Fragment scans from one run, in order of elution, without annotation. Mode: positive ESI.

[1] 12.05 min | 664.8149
<peaks>
- 117.090 | 62
- 175.133 | 85
- 233.176 | 54
- 291.218 | 86
- 365.136 | 50
- 447.291 | 86
- 467.307 | 56
- 505.336 | 90
- 563.369 | 60
- 621.416 | 100
</peaks>

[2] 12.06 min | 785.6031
<peaks>
- 149.096 | 9
- 175.140 | 10
- 255.232 | 13
- 445.233 | 22
- 781.633 | 21
- 782.609 | 15
- 783.520 | 8
- 783.581 | 9
- 783.652 | 10
- 785.603 | 100
</peaks>

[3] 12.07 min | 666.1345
<peaks>
- 117.091 | 15
- 175.130 | 10
- 233.173 | 14
- 365.133 | 11
- 389.252 | 10
- 447.289 | 21
- 505.333 | 20
- 621.418 | 11
- 663.551 | 100
- 664.553 | 55
</peaks>

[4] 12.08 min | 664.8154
<peaks>
- 117.090 | 57
- 175.132 | 74
- 186.123 | 48
- 215.144 | 40
- 233.175 | 100
- 291.215 | 50
- 447.289 | 61
- 505.331 | 57
- 563.371 | 38
- 621.419 | 36
</peaks>

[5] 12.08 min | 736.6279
<peaks>
- 113.097 | 7
- 183.208 | 7
- 255.232 | 100
- 256.236 | 26
- 283.261 | 32
- 297.271 | 12
- 453.304 | 15
- 732.596 | 8
- 733.578 | 9
- 734.546 | 8
</peaks>

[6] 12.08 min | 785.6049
<peaks>
- 255.231 | 27
- 256.234 | 26
- 445.232 | 23
- 488.347 | 17
- 781.621 | 44
- 781.684 | 14
- 782.608 | 22
- 783.577 | 18
- 783.630 | 33
- 785.605 | 100
</peaks>

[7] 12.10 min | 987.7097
<peaks>
- 117.090 | 50
- 175.132 | 56
- 233.173 | 26
- 291.221 | 21
- 302.206 | 25
- 792.590 | 20
- 795.529 | 24
- 984.735 | 23
- 985.223 | 27
- 987.713 | 100
</peaks>

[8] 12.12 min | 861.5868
<peaks>
- 409.272 | 11
- 496.321 | 10
- 525.347 | 18
- 554.869 | 15
- 583.382 | 14
- 792.593 | 100
- 793.596 | 58
- 858.702 | 11
- 859.715 | 21
- 861.596 | 18
</peaks>

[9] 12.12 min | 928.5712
<peaks>
- 311.293 | 14
- 341.013 | 13
- 371.092 | 19
- 613.525 | 20
- 614.515 | 14
- 792.600 | 100
- 793.592 | 26
- 925.715 | 21
- 925.760 | 20
- 926.685 | 16
</peaks>

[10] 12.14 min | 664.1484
<peaks>
- 115.075 | 52
- 117.091 | 65
- 175.134 | 55
- 233.175 | 100
- 389.251 | 50
- 409.264 | 46
- 447.289 | 75
- 505.335 | 74
- 563.376 | 54
- 621.419 | 60
</peaks>

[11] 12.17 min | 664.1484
<peaks>
- 117.090 | 66
- 175.132 | 66
- 186.124 | 52
- 233.174 | 100
- 331.211 | 36
- 389.252 | 51
- 447.291 | 76
- 505.335 | 55
- 563.373 | 42
- 621.414 | 50
</peaks>

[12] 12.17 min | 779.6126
<peaks>
- 199.149 | 2
- 255.230 | 48
- 256.234 | 6
- 257.241 | 2
- 297.280 | 3
- 499.375 | 9
- 500.381 | 4
- 668.454 | 2
- 777.598 | 16
- 779.612 | 100
</peaks>

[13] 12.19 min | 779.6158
<peaks>
- 255.231 | 48
- 256.236 | 10
- 257.242 | 2
- 283.261 | 2
- 297.286 | 2
- 481.356 | 2
- 499.373 | 10
- 500.390 | 4
- 777.604 | 10
- 779.614 | 100
</peaks>

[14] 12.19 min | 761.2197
<peaks>
- 117.090 | 69
- 175.132 | 100
- 233.172 | 91
- 244.162 | 50
- 302.209 | 38
- 389.247 | 34
- 447.294 | 45
- 679.461 | 33
- 737.498 | 47
- 759.588 | 35
</peaks>

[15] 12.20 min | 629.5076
<peaks>
- 141.090 | 6
- 199.137 | 7
- 283.262 | 100
- 284.268 | 10
- 303.193 | 5
- 319.182 | 5
- 345.237 | 17
- 365.131 | 5
- 627.500 | 5
- 629.513 | 6
</peaks>

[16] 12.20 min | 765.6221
<peaks>
- 117.088 | 17
- 467.307 | 18
- 496.332 | 32
- 496.831 | 19
- 525.349 | 26
- 737.504 | 23
- 761.601 | 27
- 762.602 | 20
- 763.624 | 100
- 765.619 | 38
</peaks>

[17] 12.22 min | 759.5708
<peaks>
- 115.077 | 58
- 117.090 | 90
- 175.133 | 100
- 215.147 | 71
- 233.173 | 99
- 389.253 | 40
- 447.288 | 48
- 679.464 | 63
- 737.500 | 40
- 757.596 | 42
</peaks>

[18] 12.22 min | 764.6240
<peaks>
- 117.091 | 28
- 157.123 | 33
- 389.252 | 23
- 447.293 | 30
- 467.315 | 24
- 505.332 | 38
- 737.507 | 27
- 761.600 | 61
- 762.613 | 42
- 764.620 | 100
</peaks>

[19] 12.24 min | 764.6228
<peaks>
- 409.760 | 22
- 438.283 | 24
- 447.288 | 24
- 496.317 | 22
- 505.337 | 22
- 679.451 | 36
- 737.500 | 25
- 761.597 | 50
- 762.612 | 48
- 764.617 | 100
</peaks>

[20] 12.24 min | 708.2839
<peaks>
- 365.134 | 100
- 366.137 | 18
- 367.145 | 5
</peaks>

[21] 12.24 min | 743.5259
<peaks>
- 157.122 | 20
- 175.136 | 13
- 177.161 | 11
- 186.128 | 13
- 233.173 | 22
- 389.248 | 11
- 525.348 | 13
- 739.595 | 12
- 740.615 | 13
- 741.580 | 100
</peaks>

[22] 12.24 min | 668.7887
<peaks>
- 233.173 | 58
- 273.186 | 62
- 365.133 | 66
- 409.264 | 63
- 438.290 | 62
- 447.289 | 100
- 467.307 | 63
- 505.338 | 60
- 563.375 | 92
- 666.560 | 59
</peaks>

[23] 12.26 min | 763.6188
<peaks>
- 117.090 | 16
- 157.123 | 21
- 175.131 | 19
- 302.206 | 17
- 409.263 | 15
- 447.290 | 16
- 679.455 | 16
- 737.501 | 16
- 761.605 | 63
- 763.614 | 100
</peaks>

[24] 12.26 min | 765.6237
<peaks>
- 409.262 | 11
- 438.280 | 13
- 467.305 | 12
- 496.324 | 22
- 563.371 | 15
- 679.467 | 12
- 761.599 | 17
- 762.607 | 20
- 763.617 | 100
- 765.616 | 33
</peaks>

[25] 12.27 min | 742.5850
<peaks>
- 117.089 | 24
- 175.138 | 18
- 226.945 | 14
- 389.265 | 15
- 563.373 | 14
- 739.527 | 17
- 739.594 | 55
- 740.576 | 14
- 740.633 | 23
- 742.587 | 100
</peaks>

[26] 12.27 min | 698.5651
<peaks>
- 185.164 | 12
- 283.259 | 15
- 283.285 | 13
- 309.275 | 35
- 387.246 | 13
- 401.302 | 12
- 631.486 | 13
- 695.578 | 20
- 696.559 | 17
- 698.564 | 100
</peaks>

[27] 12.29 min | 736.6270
<peaks>
- 133.098 | 5
- 255.231 | 100
- 256.232 | 20
- 283.261 | 24
- 297.276 | 5
- 307.259 | 4
- 438.280 | 4
- 455.314 | 6
- 733.588 | 8
- 734.652 | 4
</peaks>

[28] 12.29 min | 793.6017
<peaks>
- 148.111 | 14
- 205.191 | 19
- 215.175 | 19
- 255.232 | 17
- 311.294 | 34
- 479.358 | 14
- 505.445 | 15
- 790.575 | 16
- 791.633 | 16
- 793.601 | 100
</peaks>

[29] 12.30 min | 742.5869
<peaks>
- 149.160 | 10
- 258.234 | 11
- 307.259 | 19
- 309.269 | 13
- 496.167 | 9
- 737.505 | 9
- 739.524 | 9
- 739.590 | 25
- 740.594 | 38
- 742.586 | 100
</peaks>

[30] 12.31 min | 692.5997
<peaks>
- 207.193 | 6
- 255.231 | 100
- 256.229 | 11
- 283.261 | 19
- 297.281 | 12
- 496.320 | 7
- 667.449 | 7
- 667.786 | 9
- 668.139 | 7
- 668.453 | 10
</peaks>

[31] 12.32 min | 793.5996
<peaks>
- 99.086 | 8
- 121.103 | 8
- 283.269 | 10
- 283.311 | 8
- 311.290 | 12
- 515.374 | 18
- 745.608 | 11
- 791.500 | 10
- 791.642 | 12
- 793.606 | 100
</peaks>

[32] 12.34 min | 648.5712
<peaks>
- 255.232 | 10
- 337.102 | 100
- 338.107 | 11
</peaks>

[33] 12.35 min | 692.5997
<peaks>
- 226.952 | 7
- 255.231 | 100
- 256.234 | 16
- 283.261 | 16
- 297.275 | 8
- 309.284 | 5
- 383.213 | 6
- 667.464 | 10
- 667.783 | 6
- 668.103 | 7
</peaks>

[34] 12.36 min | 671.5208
<peaks>
- 323.198 | 16
- 359.217 | 14
- 385.267 | 16
- 387.247 | 100
- 667.789 | 86
- 668.129 | 53
- 668.457 | 55
- 668.787 | 20
- 669.122 | 19
- 671.525 | 74
</peaks>

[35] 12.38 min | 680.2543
<peaks>
- 337.103 | 46
- 338.105 | 8
- 365.136 | 100
- 366.137 | 22
- 367.146 | 5
</peaks>

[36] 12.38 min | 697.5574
<peaks>
- 158.963 | 9
- 255.233 | 7
- 307.259 | 8
- 361.224 | 6
- 628.435 | 6
- 694.532 | 5
- 694.613 | 6
- 695.522 | 5
- 695.581 | 26
- 697.559 | 100
</peaks>

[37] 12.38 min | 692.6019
<peaks>
- 255.232 | 100
- 256.234 | 13
- 283.265 | 17
- 297.276 | 5
- 309.282 | 8
- 509.338 | 4
- 627.434 | 5
- 667.435 | 5
- 690.569 | 4
- 692.607 | 7
</peaks>

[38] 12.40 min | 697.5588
<peaks>
- 147.116 | 7
- 179.176 | 4
- 222.145 | 3
- 255.235 | 12
- 256.234 | 10
- 257.250 | 4
- 387.250 | 12
- 694.595 | 5
- 695.576 | 16
- 697.556 | 100
</peaks>

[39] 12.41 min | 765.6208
<peaks>
- 157.123 | 8
- 291.215 | 6
- 380.244 | 5
- 409.267 | 7
- 438.290 | 6
- 447.300 | 6
- 563.380 | 6
- 762.607 | 8
- 763.622 | 100
- 765.632 | 18
</peaks>

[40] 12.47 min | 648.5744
<peaks>
- 255.230 | 23
- 256.234 | 5
- 283.260 | 5
- 337.103 | 100
- 338.108 | 14
</peaks>

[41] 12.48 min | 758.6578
<peaks>
- 117.090 | 90
- 175.132 | 78
- 233.172 | 74
- 291.216 | 57
- 389.250 | 60
- 447.290 | 58
- 505.333 | 96
- 563.375 | 100
- 621.415 | 71
- 737.496 | 76
</peaks>

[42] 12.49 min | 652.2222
<peaks>
- 255.230 | 5
- 337.103 | 100
- 338.107 | 24
- 339.109 | 3
</peaks>

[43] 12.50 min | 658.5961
<peaks>
- 309.278 | 100
- 310.278 | 25
- 311.296 | 49
- 337.102 | 7
- 343.218 | 7
- 343.245 | 7
- 345.245 | 7
- 347.236 | 10
- 361.237 | 25
- 655.532 | 17
</peaks>

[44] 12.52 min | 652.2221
<peaks>
- 255.233 | 5
- 256.234 | 3
- 337.103 | 100
- 338.106 | 20
- 339.109 | 3
</peaks>

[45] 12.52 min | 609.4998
<peaks>
- 111.121 | 8
- 135.119 | 14
- 158.963 | 10
- 177.165 | 9
- 226.954 | 9
- 265.251 | 9
- 283.265 | 11
- 337.103 | 24
- 607.452 | 8
- 609.507 | 100
</peaks>

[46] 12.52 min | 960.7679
<peaks>
- 99.085 | 7
- 117.103 | 9
- 121.065 | 7
- 226.950 | 11
- 309.276 | 100
- 310.282 | 26
- 365.146 | 8
- 956.740 | 9
- 958.740 | 7
- 960.769 | 39
</peaks>

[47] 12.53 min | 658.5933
<peaks>
- 207.215 | 8
- 308.265 | 8
- 309.278 | 100
- 310.286 | 14
- 311.290 | 28
- 343.221 | 12
- 345.238 | 11
- 346.240 | 9
- 395.370 | 9
- 656.531 | 11
</peaks>

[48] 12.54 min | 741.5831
<peaks>
- 175.140 | 11
- 255.234 | 14
- 256.236 | 14
- 307.261 | 27
- 324.193 | 13
- 380.252 | 10
- 447.284 | 13
- 706.622 | 11
- 739.612 | 18
- 741.586 | 100
</peaks>

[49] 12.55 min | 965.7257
<peaks>
- 216.924 | 13
- 226.950 | 11
- 309.277 | 49
- 310.280 | 56
- 311.287 | 11
- 353.305 | 12
- 415.231 | 11
- 895.686 | 12
- 963.734 | 15
- 965.725 | 100
</peaks>

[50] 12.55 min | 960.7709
<peaks>
- 80.949 | 7
- 149.061 | 7
- 174.937 | 6
- 233.936 | 7
- 264.186 | 7
- 309.277 | 100
- 310.281 | 20
- 311.289 | 8
- 513.387 | 7
- 960.774 | 18
</peaks>

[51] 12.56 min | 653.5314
<peaks>
- 337.104 | 100
- 338.106 | 23
- 651.563 | 5
- 653.530 | 35
</peaks>

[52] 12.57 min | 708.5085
<peaks>
- 365.135 | 100
- 366.140 | 26
- 367.146 | 6
- 551.324 | 11
- 607.389 | 15
- 639.508 | 7
- 663.449 | 12
- 664.463 | 6
- 705.564 | 9
- 706.563 | 7
</peaks>

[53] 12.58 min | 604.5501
<peaks>
- 119.083 | 10
- 255.233 | 100
- 255.280 | 8
- 256.234 | 36
- 261.106 | 11
- 283.266 | 17
- 309.276 | 11
- 365.132 | 30
- 366.136 | 17
- 602.500 | 10
</peaks>

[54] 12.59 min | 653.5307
<peaks>
- 337.103 | 100
- 338.109 | 23
- 339.115 | 4
- 651.539 | 4
- 653.532 | 37
</peaks>

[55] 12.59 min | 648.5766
<peaks>
- 255.231 | 43
- 256.235 | 8
- 283.259 | 5
- 337.104 | 100
- 338.108 | 12
</peaks>

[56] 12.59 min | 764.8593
<peaks>
- 117.090 | 67
- 186.123 | 59
- 233.176 | 76
- 438.287 | 57
- 447.291 | 100
- 505.335 | 59
- 621.419 | 57
- 737.506 | 83
- 761.614 | 56
- 764.854 | 68
</peaks>

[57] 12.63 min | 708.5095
<peaks>
- 365.135 | 100
- 366.138 | 20
- 495.266 | 42
- 496.265 | 17
- 551.328 | 47
- 552.333 | 11
- 607.387 | 66
- 608.393 | 30
- 663.452 | 64
- 664.453 | 25
</peaks>

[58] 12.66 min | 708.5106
<peaks>
- 365.136 | 100
- 366.137 | 17
- 495.265 | 37
- 496.270 | 12
- 551.327 | 63
- 552.335 | 14
- 607.392 | 64
- 608.393 | 21
- 663.452 | 40
- 664.451 | 24
</peaks>

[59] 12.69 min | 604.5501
<peaks>
- 81.071 | 7
- 95.086 | 8
- 233.027 | 7
- 255.231 | 100
- 256.236 | 22
- 257.246 | 7
- 283.259 | 22
- 331.259 | 8
- 365.133 | 33
- 366.140 | 14
</peaks>

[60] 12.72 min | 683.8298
<peaks>
- 117.091 | 65
- 175.132 | 60
- 233.173 | 52
- 447.291 | 47
- 563.376 | 42
- 607.389 | 46
- 608.394 | 43
- 663.454 | 63
- 664.454 | 100
- 679.457 | 47
</peaks>

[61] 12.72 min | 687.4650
<peaks>
- 302.202 | 5
- 389.251 | 5
- 409.266 | 4
- 438.283 | 5
- 447.291 | 11
- 467.807 | 5
- 505.337 | 6
- 621.424 | 5
- 679.457 | 7
- 685.432 | 100
</peaks>

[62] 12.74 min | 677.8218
<peaks>
- 175.132 | 5
- 337.103 | 52
- 338.106 | 9
- 365.136 | 100
- 366.137 | 19
- 367.141 | 4
- 607.391 | 20
- 608.397 | 4
- 663.452 | 33
- 664.462 | 6
</peaks>

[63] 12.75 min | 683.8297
<peaks>
- 117.092 | 53
- 175.133 | 68
- 233.173 | 100
- 447.290 | 62
- 505.334 | 71
- 563.375 | 52
- 621.420 | 57
- 663.453 | 51
- 664.455 | 70
- 679.458 | 50
</peaks>

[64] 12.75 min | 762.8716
<peaks>
- 117.090 | 100
- 157.124 | 56
- 175.132 | 80
- 186.125 | 46
- 233.175 | 94
- 244.164 | 57
- 291.215 | 64
- 302.206 | 47
- 447.295 | 54
- 737.496 | 59
</peaks>

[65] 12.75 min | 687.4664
<peaks>
- 175.132 | 10
- 186.124 | 8
- 389.249 | 10
- 447.291 | 11
- 467.311 | 8
- 505.337 | 14
- 621.420 | 8
- 679.463 | 13
- 685.434 | 100
- 687.463 | 30
</peaks>

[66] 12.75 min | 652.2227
<peaks>
- 255.230 | 6
- 337.104 | 100
- 338.108 | 16
- 339.108 | 4
</peaks>

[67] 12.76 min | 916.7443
<peaks>
- 107.085 | 5
- 149.094 | 9
- 255.234 | 21
- 309.279 | 100
- 310.280 | 20
- 335.299 | 6
- 513.386 | 7
- 557.422 | 8
- 781.602 | 6
- 916.745 | 17
</peaks>

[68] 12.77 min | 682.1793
<peaks>
- 117.090 | 15
- 175.133 | 17
- 233.174 | 21
- 337.103 | 50
- 338.108 | 16
- 365.134 | 100
- 366.139 | 21
- 607.392 | 16
- 663.452 | 28
- 664.458 | 15
</peaks>

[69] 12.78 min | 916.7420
<peaks>
- 227.147 | 4
- 255.231 | 10
- 256.238 | 8
- 309.277 | 100
- 310.278 | 10
- 337.100 | 5
- 575.501 | 4
- 913.723 | 6
- 914.724 | 4
- 916.741 | 16
</peaks>

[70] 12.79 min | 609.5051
<peaks>
- 158.961 | 2
- 255.235 | 4
- 256.230 | 4
- 283.261 | 11
- 295.216 | 4
- 309.273 | 3
- 329.238 | 4
- 337.101 | 5
- 607.505 | 5
- 609.503 | 100
</peaks>

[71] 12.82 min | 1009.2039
<peaks>
- 117.092 | 13
- 175.134 | 28
- 307.261 | 36
- 308.256 | 16
- 351.291 | 13
- 439.338 | 11
- 513.394 | 27
- 557.419 | 20
- 558.416 | 21
- 1009.199 | 100
</peaks>

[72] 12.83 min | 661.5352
<peaks>
- 309.278 | 24
- 311.297 | 20
- 351.234 | 13
- 439.204 | 16
- 495.266 | 38
- 551.329 | 26
- 607.378 | 13
- 608.399 | 9
- 659.519 | 11
- 661.538 | 100
</peaks>

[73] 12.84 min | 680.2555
<peaks>
- 175.132 | 8
- 337.105 | 45
- 338.109 | 10
- 365.135 | 100
- 366.139 | 22
- 447.289 | 6
- 505.332 | 8
- 551.327 | 9
- 563.375 | 6
- 607.391 | 9
</peaks>

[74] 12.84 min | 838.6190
<peaks>
- 117.093 | 100
- 157.123 | 60
- 175.131 | 88
- 233.177 | 70
- 273.187 | 52
- 311.297 | 62
- 505.333 | 62
- 525.350 | 56
- 612.408 | 79
- 836.726 | 83
</peaks>

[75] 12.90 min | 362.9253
<peaks>
- 90.998 | 9
- 105.032 | 100
- 106.038 | 16
- 107.035 | 11
- 119.061 | 8
- 145.106 | 8
- 149.068 | 10
- 163.075 | 60
- 164.079 | 11
- 360.328 | 8
</peaks>

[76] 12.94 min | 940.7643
<peaks>
- 127.155 | 8
- 226.952 | 16
- 283.261 | 100
- 284.270 | 8
- 309.187 | 9
- 327.285 | 7
- 353.224 | 7
- 764.219 | 8
- 938.767 | 11
- 940.776 | 58
</peaks>

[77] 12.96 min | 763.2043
<peaks>
- 117.092 | 52
- 157.123 | 62
- 175.133 | 67
- 233.175 | 100
- 389.251 | 39
- 447.294 | 40
- 505.341 | 47
- 621.415 | 41
- 737.499 | 38
- 761.597 | 70
</peaks>

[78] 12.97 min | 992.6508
<peaks>
- 307.263 | 44
- 988.170 | 9
- 988.657 | 11
- 989.159 | 35
- 989.666 | 100
- 989.760 | 14
- 990.187 | 42
- 990.664 | 44
- 990.748 | 22
- 992.648 | 73
</peaks>

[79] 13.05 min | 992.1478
<peaks>
- 307.262 | 40
- 513.410 | 13
- 558.430 | 13
- 988.197 | 28
- 988.708 | 14
- 989.167 | 93
- 989.671 | 73
- 989.752 | 28
- 990.168 | 78
- 992.146 | 100
</peaks>

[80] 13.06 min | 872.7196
<peaks>
- 249.110 | 5
- 255.231 | 39
- 256.232 | 7
- 309.278 | 100
- 310.280 | 18
- 513.397 | 8
- 514.406 | 5
- 557.415 | 6
- 869.714 | 5
- 872.709 | 14
</peaks>

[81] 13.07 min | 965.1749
<peaks>
- 307.262 | 45
- 308.268 | 10
- 360.763 | 10
- 364.252 | 11
- 426.805 | 8
- 513.394 | 14
- 557.422 | 15
- 557.487 | 8
- 962.756 | 10
- 965.177 | 100
</peaks>

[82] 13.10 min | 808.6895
<peaks>
- 184.074 | 36
- 201.161 | 10
- 251.151 | 7
- 283.262 | 100
- 284.261 | 16
- 413.374 | 6
- 805.649 | 6
- 806.556 | 8
- 806.612 | 13
- 808.679 | 21
</peaks>

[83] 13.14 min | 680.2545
<peaks>
- 337.104 | 48
- 338.109 | 7
- 365.135 | 100
- 366.139 | 23
- 367.143 | 3
</peaks>

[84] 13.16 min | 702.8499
<peaks>
- 117.089 | 16
- 157.121 | 14
- 163.076 | 22
- 175.132 | 21
- 226.953 | 38
- 233.178 | 11
- 362.930 | 20
- 365.134 | 100
- 430.915 | 14
- 503.314 | 10
</peaks>

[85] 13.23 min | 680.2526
<peaks>
- 337.103 | 49
- 338.107 | 8
- 365.134 | 100
- 366.137 | 23
- 367.140 | 3
</peaks>

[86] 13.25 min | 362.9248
<peaks>
- 90.970 | 13
- 105.034 | 100
- 106.037 | 17
- 123.048 | 8
- 158.957 | 11
- 160.966 | 6
- 163.074 | 22
- 176.127 | 7
- 226.952 | 10
- 254.136 | 6
</peaks>

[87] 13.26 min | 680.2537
<peaks>
- 337.103 | 51
- 338.104 | 13
- 365.134 | 100
- 366.137 | 23
</peaks>

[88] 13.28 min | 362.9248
<peaks>
- 105.033 | 100
- 106.042 | 12
- 158.965 | 13
- 163.075 | 48
- 163.101 | 6
- 164.078 | 13
- 203.056 | 7
- 304.124 | 5
- 335.202 | 5
- 361.160 | 5
</peaks>

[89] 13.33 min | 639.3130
<peaks>
- 309.283 | 7
- 322.117 | 9
- 325.198 | 100
- 326.205 | 17
- 337.105 | 84
- 338.106 | 24
- 339.119 | 14
- 365.140 | 12
- 366.131 | 7
- 522.450 | 10
</peaks>

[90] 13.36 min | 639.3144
<peaks>
- 105.045 | 6
- 210.913 | 6
- 320.827 | 6
- 321.938 | 5
- 325.197 | 99
- 326.199 | 8
- 337.104 | 100
- 338.112 | 22
- 366.135 | 6
- 561.715 | 6
</peaks>

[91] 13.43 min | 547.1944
<peaks>
- 233.077 | 12
- 278.937 | 4
- 337.102 | 100
- 338.107 | 18
- 339.112 | 4
- 381.036 | 3
- 414.809 | 3
- 417.083 | 5
- 484.852 | 4
- 499.103 | 3
</peaks>

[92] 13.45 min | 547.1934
<peaks>
- 178.976 | 4
- 233.076 | 13
- 234.077 | 3
- 250.945 | 5
- 337.104 | 100
- 338.104 | 15
- 389.345 | 3
- 417.085 | 5
- 453.964 | 3
</peaks>

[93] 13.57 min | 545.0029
<peaks>
- 149.059 | 12
- 215.024 | 8
- 233.080 | 17
- 337.103 | 100
- 338.103 | 8
- 355.097 | 5
- 399.075 | 12
- 401.071 | 4
- 417.086 | 7
- 435.702 | 4
</peaks>

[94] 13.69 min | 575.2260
<peaks>
- 238.999 | 8
- 261.113 | 40
- 337.102 | 100
- 338.108 | 20
- 365.132 | 80
- 366.138 | 24
- 367.145 | 10
- 423.906 | 9
- 427.115 | 8
- 456.776 | 9
</peaks>

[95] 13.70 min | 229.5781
<peaks>
- 105.033 | 100
- 107.061 | 12
- 149.060 | 49
- 149.940 | 14
- 150.062 | 14
- 160.990 | 13
- 161.989 | 12
- 215.024 | 16
- 219.873 | 17
- 220.874 | 16
</peaks>

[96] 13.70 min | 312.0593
<peaks>
- 105.034 | 100
- 110.951 | 11
- 146.889 | 10
- 149.061 | 78
- 200.988 | 11
- 210.978 | 10
- 212.976 | 18
- 215.016 | 14
- 220.895 | 10
- 228.929 | 10
</peaks>

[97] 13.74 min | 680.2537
<peaks>
- 337.102 | 60
- 338.108 | 14
- 339.108 | 5
- 365.134 | 100
- 366.139 | 24
</peaks>

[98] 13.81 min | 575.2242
<peaks>
- 163.075 | 9
- 233.076 | 15
- 261.110 | 68
- 262.115 | 21
- 337.101 | 100
- 365.132 | 80
- 366.138 | 26
- 367.146 | 13
- 399.077 | 13
- 402.809 | 11
</peaks>

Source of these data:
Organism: Homo sapiens
Instrument: maXis
Study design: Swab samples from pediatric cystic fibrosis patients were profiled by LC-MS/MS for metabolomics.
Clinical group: pediatric cystic fibrosis
Method: maXis LC-MS/MS
Title: Pediatric CF samples
